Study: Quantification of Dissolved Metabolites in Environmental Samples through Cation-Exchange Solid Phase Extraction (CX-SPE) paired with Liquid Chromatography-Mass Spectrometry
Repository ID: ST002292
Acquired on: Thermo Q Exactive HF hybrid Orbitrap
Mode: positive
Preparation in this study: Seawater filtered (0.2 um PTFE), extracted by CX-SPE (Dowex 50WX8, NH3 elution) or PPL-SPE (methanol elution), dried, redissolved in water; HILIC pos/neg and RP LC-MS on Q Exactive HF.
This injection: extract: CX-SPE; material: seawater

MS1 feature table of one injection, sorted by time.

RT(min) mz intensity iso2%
10.55 127.098 3.2e4 -
10.55 199.119 3.2e4 -
10.55 192.124 3.2e4 -
10.55 197.104 3.1e4 -
10.55 108.056 3.1e4 -
10.55 100.040 3.1e4 -
10.55 220.119 2.9e4 -
10.55 127.050 2.9e4 -
10.55 164.118 2.8e4 -
10.55 137.071 2.8e4 -
10.55 121.076 2.7e4 -
10.55 207.124 2.6e4 -
10.55 177.113 2.6e4 -
10.55 115.051 2.6e4 -
10.55 381.110 2.6e4 -
10.55 182.129 2.5e4 -
10.55 186.087 2.5e4 -
10.55 180.113 2.4e4 -
10.55 234.135 2.3e4 -
10.55 165.077 2.3e4 -
10.55 185.140 2.3e4 -
10.55 188.092 2.2e4 -
10.55 164.082 2.1e4 -
10.55 137.107 2.1e4 -
10.55 162.103 2.0e4 -
10.55 86.072 2.0e4 -
10.55 153.102 1.9e4 -
10.55 191.129 1.9e4 -
10.55 244.118 1.9e4 -
10.55 135.067 1.8e4 -
10.55 168.077 1.8e4 -
10.55 180.087 1.8e4 -
10.57 469.705 2.8e4 -
10.57 291.069 2.4e4 -
10.57 84.058 2.0e4 -
10.58 205.068 2.4e4 -
10.58 474.144 1.7e4 -
10.58 142.123 1.5e4 -
10.60 141.066 3.8e4 -
10.60 200.103 2.3e4 -
10.60 173.129 2.3e4 -
10.60 159.113 2.2e4 -
10.60 169.097 1.8e4 -
10.60 172.072 1.6e4 -
10.60 84.081 1.5e4 -
10.62 179.056 2.1e4 -
10.62 313.996 1.6e4 -
10.62 131.163 1.5e4 -
10.63 157.108 4.1e4 -
10.63 185.104 3.6e4 -
10.63 142.061 3.6e4 -
10.63 183.088 2.5e4 -
10.63 429.198 2.3e4 -
10.65 176.128 3.2e4 -
10.65 351.991 1.7e4 -
10.65 140.107 1.5e4 -
10.67 448.193 3.5e4 -
10.67 316.189 2.2e4 -
10.68 216.096 2.3e4 -
10.68 174.113 2.0e4 -
10.68 209.154 1.5e4 -
10.70 127.062 1.9e4 -
10.70 202.180 1.5e4 -
10.70 250.178 1.5e4 -
10.71 146.081 2.2e4 -
10.71 275.278 1.7e4 -
10.76 189.124 3.4e4 -
10.76 128.071 2.1e4 -
10.78 133.061 7.2e4 -
10.78 155.043 4.1e4 -
10.78 136.076 1.7e4 -
10.78 216.124 1.5e4 -
10.80 175.071 3.2e4 -
10.80 177.114 2.1e4 -
10.80 198.149 1.7e4 -
10.80 113.046 1.7e4 -
10.80 188.103 1.6e4 -
10.80 381.110 1.5e4 -
10.81 252.144 8.9e4 -
10.81 206.103 2.5e4 -
10.81 204.098 1.9e4 -
10.81 152.071 1.5e4 -
10.81 239.149 1.5e4 -
10.81 149.060 1.5e4 -
10.83 130.050 7.8e4 -
10.83 447.692 6.1e4 -
10.83 137.038 6.0e4 -
10.83 106.053 4.0e4 -
10.83 169.058 2.0e4 -
10.84 233.124 3.4e4 -
10.84 348.126 2.5e4 -
10.84 343.054 2.1e4 -
10.84 336.180 1.8e4 -
10.84 188.128 1.7e4 -
10.86 515.988 2.0e4 -
10.86 177.030 1.7e4 -
10.89 353.207 1.8e4 -
10.89 416.374 1.5e4 -
10.89 61.042 1.5e4 -
10.91 148.112 1.5e4 -
10.92 112.062 9.2e4 -
10.92 96.056 8.5e4 -
10.92 120.056 4.4e4 -
10.92 97.051 2.8e4 -
10.92 85.051 2.6e4 -
10.92 135.055 1.7e4 -
10.92 250.178 1.5e4 -
10.94 105.045 7.5e4 -
10.94 282.118 2.4e4 -
10.94 384.221 1.9e4 -
10.94 98.097 1.8e4 -
10.94 448.692 1.7e4 -
10.94 150.113 1.6e4 -
10.94 358.162 1.6e4 -
10.94 369.102 1.6e4 -
10.94 164.107 1.6e4 -
10.94 313.996 1.6e4 -
10.94 229.199 1.5e4 -
10.95 136.022 5.5e4 -
10.95 174.087 4.2e4 -
10.95 144.081 2.3e4 -
10.95 132.066 2.1e4 -
10.95 197.056 2.0e4 -
10.95 142.123 2.0e4 -
10.95 266.173 1.9e4 -
10.95 214.127 1.7e4 -
10.95 157.134 1.6e4 -
10.95 413.266 1.6e4 -
10.97 167.154 1.6e4 -
10.99 108.045 2.2e4 -
10.99 186.076 1.5e4 -
11.00 422.184 1.7e4 -
11.02 202.180 1.8e4 -
11.02 161.092 1.8e4 -
11.03 122.060 1.9e4 -
11.03 466.991 1.6e4 -
11.03 131.163 1.6e4 -
11.05 84.081 1.9e4 -
11.05 678.996 1.6e4 -
11.05 402.016 1.5e4 -
11.05 164.107 1.5e4 -
11.07 102.034 1.5e4 -
11.08 117.055 2.2e4 -
11.08 98.985 1.7e4 -
11.10 135.067 1.5e4 -
11.11 243.109 2.5e4 -
11.11 492.324 2.0e4 -
11.11 397.974 1.7e4 -
11.11 335.978 1.6e4 -
11.13 245.113 1.7e4 -
11.15 105.045 8.1e4 -
11.15 134.081 2.1e4 -
11.15 302.305 1.7e4 -
11.15 369.101 1.7e4 -
11.16 136.994 1.5e4 -
11.18 88.040 2.9e4 -
11.18 722.510 2.0e4 -
11.18 186.222 1.8e4 -
11.19 230.150 2.1e4 -
11.19 361.102 2.0e4 -
11.19 246.134 1.5e4 -
11.19 407.050 1.5e4 -
11.23 108.081 2.0e4 -
11.23 399.891 1.6e4 -
11.23 216.096 1.6e4 -
11.23 174.113 1.6e4 -
11.24 102.067 1.0e5 -
11.24 114.103 4.7e4 -
11.24 137.082 4.0e4 -
11.24 128.118 2.9e4 -
11.24 159.113 2.0e4 -
11.24 127.062 1.9e4 -
11.24 152.118 1.7e4 -
11.24 217.107 1.7e4 -
11.26 144.077 5.1e4 -
11.26 114.066 4.1e4 -
11.26 396.916 2.1e4 -
11.26 170.093 1.6e4 -
11.27 397.398 1.7e4 -
11.27 115.051 1.7e4 -
11.27 239.149 1.6e4 -
11.27 173.092 1.6e4 -
11.29 352.059 5.7e4 -
11.29 162.087 2.0e4 -
11.29 412.993 1.8e4 -
11.32 453.015 5.3e4 -
11.32 161.129 4.6e4 -
11.32 608.108 2.7e4 -
11.34 136.022 5.2e4 -
11.34 431.033 4.7e4 -
11.34 564.144 4.4e4 -
11.34 474.997 4.0e4 -
11.34 151.062 2.2e4 -
11.34 586.125 2.2e4 -
11.34 322.867 1.6e4 -
11.34 73.065 1.5e4 -
11.35 141.047 5.8e4 -
11.35 419.001 3.7e4 -
11.35 145.986 2.6e4 -
11.35 421.173 1.5e4 -
